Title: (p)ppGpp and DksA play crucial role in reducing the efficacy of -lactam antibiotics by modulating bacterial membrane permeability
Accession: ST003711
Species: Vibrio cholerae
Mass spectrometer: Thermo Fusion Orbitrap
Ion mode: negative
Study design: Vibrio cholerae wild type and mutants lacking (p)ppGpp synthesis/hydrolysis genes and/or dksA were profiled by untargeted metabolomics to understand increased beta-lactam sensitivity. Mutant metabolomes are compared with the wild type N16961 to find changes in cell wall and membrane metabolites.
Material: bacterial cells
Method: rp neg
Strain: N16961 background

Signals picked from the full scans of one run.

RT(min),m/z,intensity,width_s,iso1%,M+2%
11.19,267.0100,5.9e3,67,-,-
11.19,185.0067,5.5e3,16,-,-
11.19,344.9968,5.4e3,18,-,-
11.19,439.0014,4.5e3,23,-,-
11.22,369.2201,3.7e4,9,22,-
11.22,773.5343,3.6e4,50,-,-
11.22,733.5031,3.1e4,44,52,-
11.22,796.5113,1.0e4,9,-,-
11.22,731.4870,9.3e3,14,-,-
11.22,146.9658,9.1e3,12,-,-
11.22,159.0662,7.9e3,48,-,-
11.22,533.0052,7.3e3,41,-,-
11.22,186.9988,6.1e3,46,-,-
11.22,686.4770,6.1e3,9,-,-
11.22,561.0177,5.6e3,23,-,-
11.22,185.0818,5.5e3,9,-,-
11.22,351.0449,5.1e3,18,-,-
11.22,655.0012,4.6e3,11,-,-
11.22,351.2002,4.2e3,18,-,-
11.25,646.4540,2.2e4,53,-,-
11.25,435.2107,1.9e4,9,-,-
11.25,579.0274,8.8e3,34,-,-
11.25,732.5189,8.6e3,11,-,-
11.25,730.5030,7.8e3,9,-,-
11.25,415.0012,7.3e3,37,-,-
11.25,183.0072,7.0e3,27,-,-
11.25,814.4934,6.2e3,11,-,-
11.25,411.0078,6.2e3,32,-,-
11.25,220.9843,5.9e3,18,-,-
11.25,426.9823,5.7e3,39,-,-
11.25,306.9826,5.6e3,27,-,-
11.25,262.9762,5.2e3,14,-,-
11.25,453.0177,4.8e3,28,-,-
11.28,307.1951,1.7e4,12,-,-
11.28,305.2157,1.4e4,20,-,-
11.28,245.0017,1.4e4,76,-,-
11.28,819.4125,8.8e3,27,-,-
11.28,481.0292,7.1e3,30,-,-
11.28,361.0096,6.4e3,16,-,-
11.28,645.0187,6.3e3,37,-,-
11.28,397.0106,6.2e3,62,-,-
11.28,143.0712,6.2e3,55,-,-
11.28,260.0046,5.6e3,28,-,-
11.28,195.0050,4.8e3,27,-,-
11.31,676.4565,1.6e4,14,41,-
11.31,619.4349,1.2e4,32,-,-
11.31,303.0074,1.0e4,108,-,-
11.31,463.0221,6.3e3,58,-,-
11.31,447.0274,5.6e3,35,-,-
11.31,260.9968,5.5e3,21,-,-
11.31,543.0083,5.4e3,12,-,-
11.31,231.0060,5.1e3,58,-,-
11.31,514.9953,5.0e3,21,-,-
11.34,91.0133,1.2e4,41,-,-
11.34,333.0183,9.7e3,73,-,-
11.34,150.9986,9.6e3,66,-,-
11.34,674.4771,9.0e3,20,-,-
11.34,513.0183,8.1e3,80,-,-
11.34,449.0231,7.5e3,92,-,-
11.34,464.9981,7.5e3,67,-,-
11.34,437.0036,7.4e3,14,-,-
11.34,429.0168,6.6e3,30,-,-
11.34,255.0062,5.5e3,43,-,-
11.34,575.0148,5.2e3,35,-,-
11.34,508.9855,5.1e3,11,-,-
11.34,104.9537,4.9e3,16,-,-
11.34,178.9937,4.7e3,50,-,-
11.37,637.0108,9.5e3,50,-,-
11.37,218.9884,9.2e3,14,-,-
11.37,344.9792,7.9e3,78,-,-
11.37,565.0114,7.6e3,43,-,-
11.37,417.0000,6.7e3,73,-,-
11.37,583.0021,6.4e3,41,-,-
11.37,502.9949,6.4e3,50,-,-
11.37,531.0266,6.1e3,34,-,-
11.37,356.9983,6.0e3,12,-,-
11.37,285.0007,5.0e3,25,-,-
11.37,516.9934,5.0e3,12,-,-
11.37,511.0200,5.0e3,12,-,-
11.37,683.0327,4.9e3,18,-,-
11.37,205.0093,4.8e3,25,-,-
11.40,340.2575,1.1e4,21,-,-
11.40,687.4976,8.1e3,51,-,-
11.40,287.0125,7.6e3,44,-,-
11.40,389.0053,7.6e3,35,-,-
11.40,430.9956,7.5e3,14,-,-
11.40,436.9865,6.2e3,20,-,-
11.40,687.0082,5.0e3,14,-,-
11.43,353.2157,2.9e4,53,-,-
11.43,551.2606,1.7e4,9,-,-
11.43,433.0115,9.5e3,90,-,-
11.43,595.0218,7.3e3,58,-,-
11.43,269.2124,6.9e3,25,-,-
11.43,349.0129,6.1e3,66,-,-
11.43,339.2743,5.5e3,12,-,-
11.43,627.0279,5.4e3,23,-,-
11.43,701.0233,5.0e3,18,-,-
11.43,380.9989,4.7e3,11,-,-
11.46,407.1875,3.2e4,20,-,-
11.46,466.9968,7.0e3,41,-,-
11.46,521.0049,5.9e3,20,-,-
11.46,688.6630,5.0e3,11,-,-
11.49,489.2532,1.9e4,9,-,-
11.49,262.9923,1.3e4,55,-,-
11.49,91.0137,1.1e4,30,-,-
11.49,385.0104,1.1e4,75,-,-
11.49,688.7190,8.6e3,19,-,-
11.49,339.2785,8.6e3,11,-,-
11.49,382.9948,7.9e3,44,-,-
11.49,685.4819,6.5e3,27,-,-
11.49,477.0172,5.4e3,28,-,-
11.52,202.9937,7.2e3,43,-,-
11.52,607.0212,5.5e3,18,-,-
11.55,788.4177,1.6e4,30,53,-
11.55,752.4915,1.6e4,43,-,-
11.55,218.9884,1.2e4,19,-,-
11.55,605.0046,9.3e3,50,-,-
11.55,90.9953,7.9e3,11,-,-
11.55,662.4654,7.6e3,11,-,-
11.55,426.9825,6.5e3,18,-,-
11.57,303.2001,2.6e4,14,-,-
11.57,351.0090,1.3e4,105,-,-
11.57,271.0013,1.2e4,53,-,-
11.57,519.0260,1.2e4,46,-,-
11.57,236.9958,8.1e3,30,-,-
11.57,445.0115,6.7e3,41,-,-
11.57,803.4761,6.5e3,18,-,-
11.57,324.9898,6.3e3,30,-,-
11.57,577.0313,5.6e3,44,-,-
11.60,367.2314,3.0e4,18,-,-
11.60,730.5036,1.4e4,21,-,-
11.60,128.9967,8.0e3,76,-,-
11.60,354.2191,7.8e3,37,-,-
11.60,367.0036,7.7e3,57,-,-
11.60,663.0095,7.3e3,30,-,-
11.60,545.0250,7.3e3,28,-,-
11.60,581.0058,7.2e3,60,-,-
11.60,399.0096,7.2e3,34,-,-
11.60,265.0107,6.8e3,37,-,-
11.60,633.0360,6.4e3,34,-,-
11.60,772.4536,6.2e3,21,-,-
11.60,88.0038,5.9e3,14,-,-
11.60,374.9897,5.8e3,19,-,-
11.60,647.0154,5.6e3,19,-,-
11.60,529.0114,5.6e3,21,-,-
11.60,298.9961,5.5e3,12,-,-
11.63,353.1427,3.5e4,7,-,-
11.63,440.1510,1.9e4,7,-,-
11.63,223.0200,1.8e4,90,-,-
11.63,305.0232,1.6e4,69,-,-
11.63,132.9424,9.9e3,34,-,-
11.63,418.9961,9.6e3,55,-,-
11.63,354.9835,9.1e3,55,-,-
11.63,383.0150,8.3e3,103,-,-
11.63,208.9843,8.0e3,92,-,-
11.63,567.0077,8.0e3,28,-,-
11.63,257.0055,7.8e3,67,-,-
11.63,142.9924,7.7e3,80,-,-
11.63,377.0045,7.3e3,9,-,-
11.63,171.0662,7.0e3,28,-,-
11.63,617.0044,6.7e3,23,-,-
11.63,92.9955,6.3e3,28,-,-
11.63,463.0020,6.2e3,60,-,-
11.63,399.0263,6.0e3,48,-,-
11.63,584.9982,6.0e3,32,-,-
11.63,285.0169,5.9e3,41,-,-
11.63,242.9863,5.9e3,27,-,-
11.63,495.0082,5.2e3,32,-,-
11.63,632.9988,5.0e3,16,-,-
11.63,609.0376,4.9e3,7,-,-
11.66,117.9285,3.4e4,78,-,-
11.66,99.9256,3.3e4,66,-,-
11.66,82.9540,2.2e4,30,-,-
11.66,155.0097,1.5e4,57,-,-
11.66,200.9981,1.3e4,41,-,-
11.66,212.9792,1.0e4,53,-,-
11.66,367.0199,8.7e3,51,-,-
11.66,165.0192,8.4e3,85,-,-
11.66,465.0178,8.4e3,71,-,-
11.66,365.0041,8.1e3,30,-,-
11.66,499.0200,7.9e3,58,-,-
11.66,702.4718,7.3e3,16,-,-
11.66,348.9929,7.2e3,71,-,-
11.66,432.9918,7.0e3,37,-,-
11.66,579.0079,6.9e3,23,-,-
11.66,339.0081,6.6e3,18,-,-
11.66,529.0306,6.5e3,12,-,-
11.66,381.0192,6.4e3,53,-,-
11.66,205.0294,6.1e3,23,-,-
11.66,655.0013,6.1e3,16,-,-
11.66,631.0031,5.7e3,32,-,-
11.66,235.0001,5.6e3,28,-,-
11.66,483.0452,5.1e3,9,-,-
11.66,351.0451,4.7e3,12,-,-
11.66,525.0179,4.7e3,14,-,-
11.69,128.9496,2.2e4,41,-,-
11.69,577.2762,2.1e4,9,-,-
11.69,321.2203,2.0e4,7,-,-
11.69,250.9950,1.3e4,112,-,-
11.69,191.0137,1.3e4,106,-,-
11.69,319.0026,1.1e4,71,-,-
11.69,401.0057,1.0e4,51,-,-
11.69,236.9992,9.9e3,53,-,-
11.69,563.0151,9.5e3,67,-,-
11.69,118.9267,8.9e3,59,-,-
11.69,84.9510,8.5e3,25,-,-
11.69,420.9919,8.2e3,60,-,-
11.69,274.9961,7.2e3,87,-,-
11.69,103.0035,7.2e3,85,-,-
11.69,388.9856,7.2e3,19,-,-
11.69,269.0019,7.0e3,69,-,-
11.69,204.9894,6.4e3,21,-,-
11.69,183.0074,6.1e3,14,-,-
11.69,565.0482,5.9e3,30,-,-
11.69,415.0209,5.9e3,16,-,-
11.69,356.9794,4.9e3,23,-,-
11.72,751.4883,3.5e4,44,-,-
11.72,159.0074,1.8e4,52,-,-
11.72,294.9824,1.7e4,73,-,-
11.72,117.9189,1.6e4,68,-,-
11.72,98.9390,1.5e4,50,-,-
11.72,368.9995,1.4e4,80,-,-
11.72,255.0262,1.4e4,57,-,-
11.72,722.5074,1.1e4,20,-,-
11.72,315.0074,1.1e4,48,-,-
11.72,204.9930,1.1e4,34,-,-
11.72,233.0044,8.3e3,69,-,-
11.72,431.0155,7.3e3,83,-,-
11.72,207.0050,6.7e3,87,-,-
11.72,380.9990,5.9e3,14,-,-
11.72,563.0325,5.9e3,30,-,-
11.72,481.0297,5.5e3,9,-,-
11.72,775.5493,5.3e3,21,-,-
11.72,479.0139,5.1e3,19,-,-
11.75,168.9893,2.0e4,60,-,-
11.75,254.9899,1.4e4,52,-,-
11.75,162.9987,1.3e4,82,-,-
11.75,320.9981,1.3e4,76,-,-
11.75,91.0142,1.3e4,27,-,-
11.75,336.9935,1.2e4,69,-,-
11.75,286.9963,1.2e4,51,-,-
11.75,190.9937,1.1e4,103,-,-
11.75,224.9957,1.0e4,57,-,-
11.75,417.0168,8.8e3,58,-,-
11.75,735.4819,8.6e3,27,-,-
11.75,289.0082,8.0e3,103,-,-
11.75,447.0077,7.8e3,62,-,-
11.75,152.9968,7.5e3,32,-,-
11.75,133.0080,6.8e3,78,-,-
11.75,331.0023,6.7e3,53,-,-
11.75,347.0136,6.5e3,18,-,-
11.75,413.0051,6.2e3,12,-,-
11.78,183.0662,3.0e4,158,-,-
11.78,632.4301,2.6e4,14,39,-
11.78,886.4380,2.4e4,20,45,-
11.78,114.9339,1.6e4,39,-,-
11.78,387.0262,1.4e4,114,-,-
11.78,802.4729,1.4e4,35,-,-
11.78,218.9888,1.3e4,21,-,-
11.78,222.9836,1.2e4,53,-,-
11.78,268.9858,1.2e4,75,-,-
11.78,118.9924,1.0e4,66,-,-
11.78,230.9863,1.0e4,55,-,-
11.78,304.9868,1.0e4,53,-,-
11.78,127.0011,9.5e3,112,-,-
11.78,386.9901,9.1e3,53,-,-
11.78,272.9806,9.1e3,60,-,-
11.78,451.0386,9.0e3,96,-,-
11.78,319.0388,8.6e3,67,-,-
11.78,238.9949,8.6e3,53,-,-
11.78,761.4589,8.5e3,14,-,-
11.78,269.0056,8.3e3,55,-,-
11.78,253.0106,8.2e3,99,-,-
11.78,146.9874,7.0e3,43,-,-
11.78,232.9319,6.7e3,28,-,-
11.78,535.0012,6.3e3,64,-,-
11.78,436.9863,5.7e3,12,-,-
11.78,377.2731,5.4e3,9,-,-
11.81,824.4677,3.4e4,21,-,-
11.81,671.4663,2.8e4,52,48,-
11.81,849.4451,2.7e4,16,43,-
11.81,180.9893,2.1e4,59,-,-
11.81,746.4528,1.9e4,27,-,-
11.81,813.4905,1.5e4,20,-,-
11.81,173.9261,1.4e4,41,-,-
11.81,212.9956,1.3e4,57,-,-
11.81,814.4362,9.8e3,16,-,-
11.81,365.1406,9.6e3,27,-,-
11.81,691.4561,9.5e3,18,-,-
11.81,139.0763,9.4e3,80,-,-
11.81,744.5556,9.3e3,21,-,-
11.81,828.4888,8.2e3,16,-,-
11.81,173.0030,7.4e3,94,-,-
11.81,227.0113,7.3e3,98,-,-
11.81,704.4876,7.2e3,14,-,-
11.81,430.9962,6.1e3,12,-,-
11.81,391.2258,5.4e3,16,-,-
11.84,835.4412,9.6e3,9,-,-
11.84,186.9988,7.9e3,19,-,-
11.84,157.0505,6.7e3,57,-,-
11.84,262.9762,6.1e3,20,-,-
11.84,274.9925,5.2e3,9,-,-
11.87,469.2842,2.2e4,11,-,-
11.87,393.1719,2.0e4,21,-,-
11.87,450.2629,2.0e4,16,-,-
11.87,192.9894,1.7e4,117,-,-
11.87,799.4868,1.3e4,16,66,-
11.87,114.9897,1.0e4,34,-,-
11.87,182.9885,8.2e3,11,-,-
11.87,387.1147,7.1e3,84,-,-
11.90,113.9261,2.8e4,66,-,-
11.90,777.5042,2.5e4,16,42,-
11.90,850.4833,2.4e4,16,57,-
11.90,379.1563,2.4e4,25,-,-
11.90,912.4541,2.1e4,14,43,-
11.90,773.4711,2.0e4,20,-,-
11.90,825.4707,2.0e4,27,33,-
11.90,799.4542,1.7e4,25,45,-
11.90,129.9362,1.4e4,25,-,-
11.90,218.9824,1.4e4,34,-,-
11.90,747.4555,1.1e4,25,-,-
11.90,141.0556,9.5e3,126,-,-
11.90,102.9318,9.4e3,62,-,-
11.90,441.1268,9.2e3,13,-,-
11.90,459.3272,8.6e3,9,-,-
11.90,954.4257,8.4e3,14,-,-
11.90,296.8824,7.9e3,13,-,-
11.90,980.4413,7.1e3,11,-,-
11.90,308.9071,6.9e3,11,-,-
11.90,290.9342,6.8e3,21,-,-
11.90,396.1466,5.6e3,13,-,-
11.93,502.8597,1.7e4,20,-,-
11.93,772.4690,1.7e4,16,-,-
11.93,434.8721,1.3e4,18,-,-
11.93,172.8678,1.2e4,27,-,-
11.93,855.4624,1.2e4,20,-,-
11.93,917.4327,1.0e4,13,-,-
11.93,235.8582,9.8e3,9,-,-
11.93,899.5068,9.4e3,22,75,-
11.93,874.4937,8.0e3,14,-,-
11.93,112.9397,7.9e3,29,-,-
11.93,126.8808,7.9e3,34,-,-
11.93,243.8900,7.3e3,14,-,-
11.93,455.1426,6.8e3,16,-,-
11.93,224.9992,6.6e3,16,-,-
11.93,136.9322,5.6e3,32,-,-
11.93,148.9187,4.6e3,16,-,-
11.96,321.9044,3.3e4,21,-,-
11.96,160.9763,2.7e4,55,-,-
11.96,138.8708,2.2e4,16,-,-
11.96,356.9242,2.1e4,27,-,-
11.96,294.8853,2.0e4,23,-,-
11.96,164.8361,1.8e4,18,-,-
11.96,328.8808,1.4e4,23,-,-
11.96,571.2446,1.1e4,29,-,-
11.96,133.9234,1.0e4,60,-,-
11.96,201.8892,9.2e3,14,-,-
11.96,279.8668,8.4e3,14,-,-
11.96,286.9699,8.2e3,25,-,-
11.96,318.8520,7.2e3,13,-,-
11.96,281.8639,6.9e3,7,-,-
11.96,145.9235,6.4e3,25,-,-
11.99,166.9243,3.8e4,32,-,-
11.99,178.9489,3.2e4,37,-,-
11.99,208.9365,2.8e4,30,-,-
11.99,138.8690,2.5e4,16,-,-
11.99,182.8588,2.4e4,16,-,-
11.99,190.8908,1.7e4,25,-,-
11.99,234.9119,1.6e4,30,-,-
11.99,148.9496,1.5e4,48,-,-
11.99,385.8801,1.3e4,37,-,-
11.99,140.8678,1.3e4,14,-,-
11.99,362.8728,1.3e4,22,-,-
11.99,233.8611,1.3e4,16,-,-
11.99,110.9428,1.2e4,22,-,-
11.99,545.2291,1.1e4,27,-,-
11.99,305.9268,1.1e4,23,-,-
11.99,119.9074,1.0e4,23,-,-
11.99,330.8776,8.8e3,22,-,-
11.99,373.9142,8.0e3,25,-,-
11.99,246.9366,7.9e3,32,-,-
11.99,278.9079,7.3e3,21,-,-
11.99,797.4383,7.2e3,16,-,-
11.99,486.8818,6.5e3,13,-,-
11.99,125.8730,6.1e3,11,-,-
11.99,332.8764,5.0e3,20,-,-
12.02,300.9024,3.6e4,32,-,-
12.02,181.9174,2.4e4,25,-,-
12.02,159.9792,2.1e4,66,-,-
12.02,457.8794,1.9e4,21,-,-
12.02,570.8471,1.8e4,18,-,-
12.02,266.9103,1.7e4,29,-,-
12.02,158.9284,1.7e4,37,-,-
12.02,182.8609,1.5e4,16,-,-
12.02,873.4909,1.5e4,23,-,-
12.02,184.8579,1.4e4,18,-,-
12.02,199.8492,1.4e4,14,-,-
12.02,249.9050,1.3e4,28,-,-
12.02,871.4750,1.2e4,20,-,-
12.02,302.8994,1.2e4,29,-,-
